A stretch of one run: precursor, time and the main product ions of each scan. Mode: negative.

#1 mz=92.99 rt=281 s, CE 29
<peaks>
1) (59.92) 3
2) (61.91) 1
3) (72.95) 2
4) (73.92) 5
5) (92.81) 1000
</peaks>

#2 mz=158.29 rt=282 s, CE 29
<peaks>
1) (114.93) 25
2) (138.99) 7
3) (158.10) 1000
</peaks>

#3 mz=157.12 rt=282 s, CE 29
<peaks>
1) (112.97) 7
2) (139.00) 7
3) (156.97) 1000
</peaks>

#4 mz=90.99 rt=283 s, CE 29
<peaks>
1) (58.89) 2
2) (71.93) 1
3) (90.69) 1000
</peaks>

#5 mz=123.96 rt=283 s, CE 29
<peaks>
1) (60.03) 55
2) (61.75) 1000
3) (79.21) 409
4) (79.91) 576
5) (90.83) 133
6) (91.86) 76
7) (92.90) 38
8) (104.13) 51
9) (104.93) 186
10) (105.98) 36
11) (123.91) 755
</peaks>

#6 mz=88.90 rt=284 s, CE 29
<peaks>
1) (75.03) 1
2) (88.78) 1000
</peaks>

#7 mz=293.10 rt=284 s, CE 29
<peaks>
1) (221.10) 309
2) (236.01) 1000
</peaks>

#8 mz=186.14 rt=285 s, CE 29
<peaks>
1) (90.74) 259
2) (91.84) 229
3) (92.87) 185
4) (115.81) 177
5) (116.97) 129
6) (121.93) 114
7) (122.80) 98
8) (123.83) 546
9) (124.80) 247
10) (134.70) 100
11) (140.99) 454
12) (145.84) 117
13) (146.90) 492
14) (147.91) 364
15) (154.91) 144
16) (165.99) 330
17) (166.95) 1000
18) (168.03) 490
</peaks>

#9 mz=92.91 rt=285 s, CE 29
<peaks>
1) (60.90) 3
2) (92.76) 1000
</peaks>

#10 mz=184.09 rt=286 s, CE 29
<peaks>
1) (88.82) 528
2) (90.93) 181
3) (91.63) 134
4) (116.00) 115
5) (120.91) 255
6) (132.90) 169
7) (134.88) 118
8) (138.92) 529
9) (139.97) 176
10) (140.88) 321
11) (144.85) 156
12) (145.83) 321
13) (146.81) 247
14) (154.92) 193
15) (164.32) 129
16) (165.01) 632
17) (166.00) 1000
18) (170.83) 147
</peaks>

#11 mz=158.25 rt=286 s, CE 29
<peaks>
1) (111.85) 9
2) (112.88) 7
3) (114.78) 39
4) (128.89) 5
5) (158.12) 1000
</peaks>

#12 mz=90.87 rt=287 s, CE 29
<peaks>
1) (72.91) 2
2) (90.86) 1000
</peaks>

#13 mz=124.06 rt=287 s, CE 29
<peaks>
1) (59.81) 46
2) (61.70) 1000
3) (79.11) 150
4) (79.76) 723
5) (90.70) 126
6) (91.87) 42
7) (92.80) 31
8) (103.83) 92
9) (104.81) 248
10) (105.93) 39
11) (121.07) 40
12) (123.89) 722
</peaks>

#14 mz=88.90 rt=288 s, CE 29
<peaks>
1) (87.82) 103
2) (88.77) 1000
</peaks>

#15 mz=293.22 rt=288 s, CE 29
<peaks>
1) (193.04) 376
2) (194.05) 45
3) (221.07) 410
4) (235.98) 1000
5) (237.04) 49
6) (249.09) 250
7) (250.19) 43
</peaks>

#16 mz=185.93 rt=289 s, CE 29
<peaks>
1) (90.98) 303
2) (91.95) 190
3) (92.86) 177
4) (115.94) 170
5) (116.91) 89
6) (121.85) 153
7) (122.84) 160
8) (123.87) 428
9) (124.88) 140
10) (134.84) 150
11) (140.98) 140
12) (145.86) 104
13) (146.93) 523
14) (147.84) 448
15) (148.94) 182
16) (165.95) 585
17) (166.99) 1000
18) (168.01) 476
</peaks>

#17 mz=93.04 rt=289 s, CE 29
<peaks>
1) (73.96) 2
2) (92.70) 1000
</peaks>

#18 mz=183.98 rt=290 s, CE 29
<peaks>
1) (87.91) 116
2) (88.85) 442
3) (90.72) 145
4) (91.82) 143
5) (115.76) 177
6) (119.91) 157
7) (120.87) 178
8) (122.28) 147
9) (123.09) 97
10) (132.90) 153
11) (138.85) 234
12) (139.89) 141
13) (144.84) 164
14) (146.00) 353
15) (146.97) 211
16) (155.04) 129
17) (164.87) 604
18) (165.88) 1000
</peaks>

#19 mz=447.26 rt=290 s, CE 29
<peaks>
1) (130.83) 88
2) (148.93) 1000
3) (160.80) 128
4) (190.99) 396
5) (232.73) 563
6) (292.94) 272
7) (315.40) 33
</peaks>

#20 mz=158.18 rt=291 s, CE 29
<peaks>
1) (111.93) 9
2) (112.91) 7
3) (114.94) 25
4) (139.07) 7
5) (158.02) 1000
</peaks>

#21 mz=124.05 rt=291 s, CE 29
<peaks>
1) (59.78) 84
2) (61.64) 1000
3) (79.09) 112
4) (79.72) 616
5) (80.86) 68
6) (90.78) 192
7) (91.61) 42
8) (92.77) 54
9) (103.72) 33
10) (104.86) 141
11) (123.92) 665
</peaks>

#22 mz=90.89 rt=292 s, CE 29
<peaks>
1) (60.02) 1
2) (71.92) 4
3) (73.07) 1
4) (90.69) 1000
</peaks>

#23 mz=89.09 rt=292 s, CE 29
<peaks>
1) (87.89) 98
2) (88.79) 1000
</peaks>

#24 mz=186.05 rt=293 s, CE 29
<peaks>
1) (90.82) 172
2) (91.80) 236
3) (92.84) 212
4) (115.85) 161
5) (116.77) 128
6) (121.88) 176
7) (123.06) 196
8) (123.88) 536
9) (124.99) 243
10) (140.87) 215
11) (147.01) 530
12) (147.94) 348
13) (148.93) 147
14) (155.02) 148
15) (165.78) 471
16) (167.03) 1000
17) (167.90) 602
18) (185.80) 136
</peaks>

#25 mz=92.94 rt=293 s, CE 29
<peaks>
1) (59.89) 1
2) (78.92) 1
3) (92.80) 1000
</peaks>

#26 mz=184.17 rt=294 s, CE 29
<peaks>
1) (88.67) 402
2) (89.82) 129
3) (90.77) 140
4) (91.86) 222
5) (114.88) 113
6) (115.92) 108
7) (119.89) 110
8) (120.77) 182
9) (133.92) 113
10) (139.02) 254
11) (140.97) 187
12) (144.99) 116
13) (145.82) 243
14) (147.00) 208
15) (153.00) 107
16) (153.99) 119
17) (164.78) 607
18) (165.98) 1000
</peaks>

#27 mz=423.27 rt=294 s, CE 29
<peaks>
1) (160.77) 113
2) (291.13) 1000
3) (292.16) 118
</peaks>

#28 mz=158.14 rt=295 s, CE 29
<peaks>
1) (96.94) 6
2) (112.89) 19
3) (114.90) 24
4) (130.04) 5
5) (138.92) 8
6) (158.07) 1000
</peaks>

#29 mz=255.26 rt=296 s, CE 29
<peaks>
1) (164.79) 34
2) (181.02) 32
3) (191.08) 32
4) (193.18) 40
5) (209.23) 37
6) (210.82) 284
7) (212.04) 115
8) (222.31) 18
9) (223.28) 40
10) (226.46) 19
11) (228.12) 53
12) (234.76) 49
13) (236.31) 86
14) (237.23) 324
15) (237.98) 24
16) (242.04) 22
17) (246.15) 46
18) (255.26) 1000
</peaks>

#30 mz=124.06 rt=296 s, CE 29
<peaks>
1) (61.74) 1000
2) (78.42) 36
3) (79.61) 763
4) (90.90) 197
5) (91.78) 67
6) (103.85) 100
7) (105.03) 64
8) (123.79) 869
</peaks>

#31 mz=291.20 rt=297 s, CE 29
<peaks>
1) (100.80) 188
2) (112.91) 117
3) (142.96) 47
4) (158.86) 93
5) (160.83) 1000
</peaks>

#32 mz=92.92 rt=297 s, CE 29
<peaks>
1) (63.95) 1
2) (92.81) 1000
</peaks>

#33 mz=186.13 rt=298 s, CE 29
<peaks>
1) (88.97) 85
2) (90.92) 161
3) (91.96) 354
4) (92.91) 218
5) (115.95) 217
6) (116.82) 124
7) (121.71) 166
8) (122.88) 127
9) (123.89) 417
10) (124.96) 195
11) (140.83) 175
12) (145.80) 181
13) (146.81) 412
14) (148.00) 445
15) (148.98) 139
16) (165.97) 484
17) (166.88) 1000
18) (167.93) 525
</peaks>

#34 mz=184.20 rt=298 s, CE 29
<peaks>
1) (68.80) 119
2) (88.88) 422
3) (90.92) 222
4) (91.72) 145
5) (92.73) 127
6) (114.82) 112
7) (120.97) 388
8) (122.98) 224
9) (132.84) 191
10) (138.94) 157
11) (139.99) 219
12) (140.90) 144
13) (145.98) 304
14) (146.85) 305
15) (153.97) 130
16) (155.01) 205
17) (164.70) 448
18) (165.88) 1000
</peaks>

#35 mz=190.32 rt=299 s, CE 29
<peaks>
1) (189.18) 91
2) (190.18) 1000
</peaks>

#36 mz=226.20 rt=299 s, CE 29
<peaks>
1) (181.16) 110
2) (198.11) 323
3) (199.21) 30
4) (208.13) 1000
5) (209.15) 923
6) (210.19) 114
</peaks>

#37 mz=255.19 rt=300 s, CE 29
<peaks>
1) (110.99) 30
2) (129.42) 50
3) (164.54) 29
4) (167.11) 26
5) (181.15) 91
6) (192.31) 29
7) (195.10) 68
8) (196.82) 50
9) (209.02) 50
10) (210.11) 82
11) (211.00) 249
12) (212.19) 54
13) (222.90) 60
14) (234.22) 26
15) (235.79) 41
16) (237.26) 478
17) (238.21) 102
18) (255.13) 1000
</peaks>

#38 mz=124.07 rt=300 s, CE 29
<peaks>
1) (59.88) 53
2) (61.67) 1000
3) (79.09) 184
4) (79.79) 512
5) (90.82) 245
6) (91.86) 37
7) (103.87) 99
8) (104.93) 209
9) (123.79) 752
</peaks>

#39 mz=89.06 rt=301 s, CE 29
<peaks>
1) (87.82) 93
2) (88.73) 1000
</peaks>

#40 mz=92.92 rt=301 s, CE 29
<peaks>
1) (73.89) 5
2) (92.70) 1000
</peaks>

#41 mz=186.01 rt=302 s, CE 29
<peaks>
1) (89.92) 154
2) (90.78) 172
3) (91.83) 282
4) (92.75) 250
5) (115.87) 158
6) (121.82) 205
7) (122.92) 199
8) (123.96) 617
9) (124.97) 287
10) (140.82) 170
11) (145.96) 153
12) (146.88) 586
13) (148.00) 613
14) (148.97) 146
15) (166.14) 564
16) (166.83) 1000
17) (167.96) 565
18) (186.12) 143
</peaks>

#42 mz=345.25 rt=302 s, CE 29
<peaks>
1) (309.24) 1000
2) (313.27) 337
3) (314.27) 79
4) (331.23) 106
5) (332.22) 31
</peaks>

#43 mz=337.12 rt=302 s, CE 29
<peaks>
1) (104.91) 47
2) (123.02) 412
3) (124.90) 228
4) (140.84) 1000
5) (194.98) 197
6) (217.08) 53
7) (319.16) 368
</peaks>

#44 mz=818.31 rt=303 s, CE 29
<peaks>
1) (537.54) 104
2) (538.43) 105
3) (539.42) 65
4) (559.37) 180
5) (560.29) 242
6) (561.40) 136
7) (671.45) 465
8) (697.50) 1000
9) (698.55) 240
10) (741.60) 156
11) (756.46) 985
12) (785.43) 63
13) (786.42) 41
</peaks>

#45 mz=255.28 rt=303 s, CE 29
<peaks>
1) (129.00) 42
2) (139.14) 67
3) (153.08) 123
4) (171.03) 77
5) (209.20) 46
6) (210.10) 190
7) (211.04) 530
8) (212.25) 163
9) (222.08) 44
10) (222.98) 139
11) (224.10) 42
12) (226.11) 39
13) (227.18) 78
14) (236.23) 79
15) (237.20) 521
16) (238.18) 72
17) (242.06) 45
18) (255.17) 1000
</peaks>

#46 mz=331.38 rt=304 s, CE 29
<peaks>
1) (313.25) 1000
2) (314.19) 227
3) (331.24) 294
</peaks>

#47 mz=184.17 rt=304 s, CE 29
<peaks>
1) (88.94) 391
2) (90.83) 200
3) (92.79) 141
4) (119.78) 157
5) (120.81) 272
6) (121.92) 140
7) (122.88) 163
8) (123.95) 172
9) (139.02) 224
10) (139.99) 167
11) (145.88) 252
12) (146.92) 301
13) (152.86) 192
14) (154.15) 152
15) (155.08) 214
16) (165.11) 842
17) (166.08) 1000
18) (166.96) 159
</peaks>

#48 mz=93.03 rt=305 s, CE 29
<peaks>
1) (60.91) 3
2) (61.89) 1
3) (92.77) 1000
</peaks>

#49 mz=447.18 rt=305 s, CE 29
<peaks>
1) (148.88) 96
2) (158.77) 52
3) (178.93) 33
4) (240.84) 27
5) (267.06) 30
6) (313.34) 14
7) (347.22) 101
8) (348.18) 21
9) (359.22) 8
10) (367.22) 21
11) (416.34) 19
12) (417.17) 271
13) (418.25) 71
14) (431.22) 12
15) (432.32) 39
16) (433.17) 16
17) (447.23) 1000
</peaks>

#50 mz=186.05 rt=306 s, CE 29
<peaks>
1) (90.79) 156
2) (91.77) 219
3) (92.90) 159
4) (115.86) 182
5) (116.92) 87
6) (121.77) 115
7) (122.82) 130
8) (123.88) 544
9) (124.91) 224
10) (134.82) 95
11) (141.02) 231
12) (145.80) 115
13) (146.87) 385
14) (147.86) 416
15) (148.90) 133
16) (165.77) 312
17) (166.99) 1000
18) (167.97) 390
</peaks>

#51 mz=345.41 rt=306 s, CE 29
<peaks>
1) (309.23) 37
2) (313.29) 1000
3) (314.30) 238
4) (327.30) 49
5) (331.29) 294
6) (332.22) 86
</peaks>

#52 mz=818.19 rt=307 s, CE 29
<peaks>
1) (537.42) 178
2) (538.52) 131
3) (539.53) 61
4) (559.34) 235
5) (560.30) 453
6) (561.38) 231
7) (562.48) 51
8) (671.35) 377
9) (697.50) 923
10) (698.48) 165
11) (740.99) 47
12) (741.65) 122
13) (756.54) 1000
14) (816.61) 34
</peaks>

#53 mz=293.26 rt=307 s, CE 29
<peaks>
1) (170.90) 227
2) (185.00) 71
3) (236.11) 56
4) (274.33) 35
5) (275.20) 1000
</peaks>

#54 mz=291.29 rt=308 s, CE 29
<peaks>
1) (124.96) 62
2) (126.88) 41
3) (140.90) 37
4) (171.07) 124
5) (185.05) 1000
6) (186.06) 80
7) (193.12) 61
8) (196.96) 100
9) (209.00) 62
10) (247.15) 344
11) (248.20) 71
12) (272.41) 60
13) (273.18) 537
14) (274.21) 93
15) (275.27) 38
16) (289.14) 73
</peaks>

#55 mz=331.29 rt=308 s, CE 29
<peaks>
1) (313.30) 1000
2) (314.26) 238
3) (331.28) 293
</peaks>

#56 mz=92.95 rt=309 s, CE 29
<peaks>
1) (61.91) 1
2) (75.08) 1
3) (92.71) 1000
</peaks>

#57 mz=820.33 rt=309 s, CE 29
<peaks>
1) (671.42) 381
2) (672.45) 289
3) (673.44) 149
4) (697.46) 975
5) (698.55) 744
6) (699.52) 595
7) (700.56) 70
8) (741.55) 102
9) (742.58) 125
10) (743.50) 88
11) (756.60) 1000
12) (757.58) 515
13) (758.63) 274
</peaks>

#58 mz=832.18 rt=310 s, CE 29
<peaks>
1) (671.34) 344
2) (685.28) 34
3) (697.49) 954
4) (698.52) 80
5) (699.72) 78
6) (700.69) 44
7) (709.52) 59
8) (710.54) 94
9) (711.60) 41
10) (741.61) 141
11) (742.91) 63
12) (756.09) 237
13) (756.70) 1000
14) (768.48) 96
15) (769.49) 113
16) (770.55) 158
</peaks>

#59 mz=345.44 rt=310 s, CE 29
<peaks>
1) (313.29) 1000
2) (314.34) 227
3) (327.30) 32
4) (331.25) 296
5) (332.40) 71
</peaks>

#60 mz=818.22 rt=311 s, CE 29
<peaks>
1) (537.39) 158
2) (538.38) 183
3) (539.35) 100
4) (559.41) 290
5) (560.36) 529
6) (561.42) 257
7) (562.50) 38
8) (670.84) 92
9) (671.62) 299
10) (697.55) 1000
11) (698.58) 174
12) (740.57) 35
13) (741.49) 161
14) (742.61) 31
15) (756.60) 892
16) (816.48) 39
</peaks>

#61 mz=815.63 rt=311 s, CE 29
<peaks>
1) (537.44) 430
2) (538.42) 93
3) (559.37) 1000
4) (560.45) 239
</peaks>

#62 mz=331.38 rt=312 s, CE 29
<peaks>
1) (313.32) 1000
2) (314.29) 241
3) (331.25) 268
</peaks>

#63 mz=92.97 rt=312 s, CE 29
<peaks>
1) (63.89) 1
2) (71.89) 1
3) (92.71) 1000
</peaks>

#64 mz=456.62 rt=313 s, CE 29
<peaks>
1) (270.63) 168
2) (307.21) 180
3) (324.03) 202
4) (342.32) 145
5) (380.87) 179
6) (384.33) 185
7) (393.75) 262
8) (395.37) 768
9) (411.55) 229
10) (412.37) 174
11) (413.35) 337
12) (417.03) 241
13) (423.33) 185
14) (424.60) 273
15) (429.37) 160
16) (437.52) 1000
17) (438.41) 154
18) (439.62) 460
</peaks>

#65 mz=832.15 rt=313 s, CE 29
<peaks>
1) (577.56) 49
2) (670.53) 130
3) (671.48) 202
4) (683.45) 56
5) (697.56) 637
6) (698.45) 140
7) (699.70) 424
8) (700.78) 220
9) (709.56) 238
10) (710.75) 62
11) (711.74) 78
12) (741.75) 641
13) (742.73) 251
14) (754.41) 49
15) (756.50) 1000
16) (768.46) 145
17) (769.77) 103
18) (770.52) 164
</peaks>

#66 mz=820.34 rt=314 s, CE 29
<peaks>
1) (561.36) 34
2) (562.42) 32
3) (671.45) 397
4) (672.53) 264
5) (673.56) 85
6) (697.47) 965
7) (698.45) 750
8) (699.52) 420
9) (700.50) 64
10) (741.54) 135
11) (742.67) 111
12) (743.47) 45
13) (756.51) 1000
14) (757.54) 568
15) (758.57) 171
</peaks>

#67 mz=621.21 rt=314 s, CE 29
<peaks>
1) (477.13) 31
2) (519.10) 30
3) (537.01) 1000
4) (551.11) 98
5) (561.00) 46
6) (579.10) 99
</peaks>

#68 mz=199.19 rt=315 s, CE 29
<peaks>
1) (180.96) 17
2) (199.07) 1000
</peaks>

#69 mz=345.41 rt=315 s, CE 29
<peaks>
1) (313.35) 1000
2) (314.33) 185
3) (327.29) 30
4) (331.24) 289
5) (332.33) 75
</peaks>

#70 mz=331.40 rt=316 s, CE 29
<peaks>
1) (313.22) 1000
2) (314.25) 226
3) (331.29) 254
</peaks>

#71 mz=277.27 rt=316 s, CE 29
<peaks>
1) (233.17) 1000
2) (234.10) 173
</peaks>

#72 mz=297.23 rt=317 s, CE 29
<peaks>
1) (154.93) 129
2) (156.29) 22
3) (156.92) 72
4) (166.97) 23
5) (169.85) 30
6) (171.07) 41
7) (182.88) 616
8) (184.04) 186
9) (196.96) 100
10) (198.06) 153
11) (226.04) 30
12) (233.17) 52
13) (253.17) 83
14) (254.03) 28
15) (279.22) 359
16) (280.09) 65
17) (280.93) 51
18) (297.17) 1000
</peaks>

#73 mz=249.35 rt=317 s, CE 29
<peaks>
1) (136.83) 142
2) (151.04) 77
3) (204.97) 1000
4) (206.19) 177
5) (231.03) 220
6) (232.08) 35
7) (235.14) 33
8) (247.10) 108
9) (249.23) 92
</peaks>

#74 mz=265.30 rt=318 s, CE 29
<peaks>
1) (96.63) 1000
</peaks>

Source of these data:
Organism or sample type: Nicotiana tabacum
Material: leaf
Method: LC-MS negative ion mode, Thermo LTQ
Strain: White Burley
Title: M-CMV infected Nicotiana tabacum
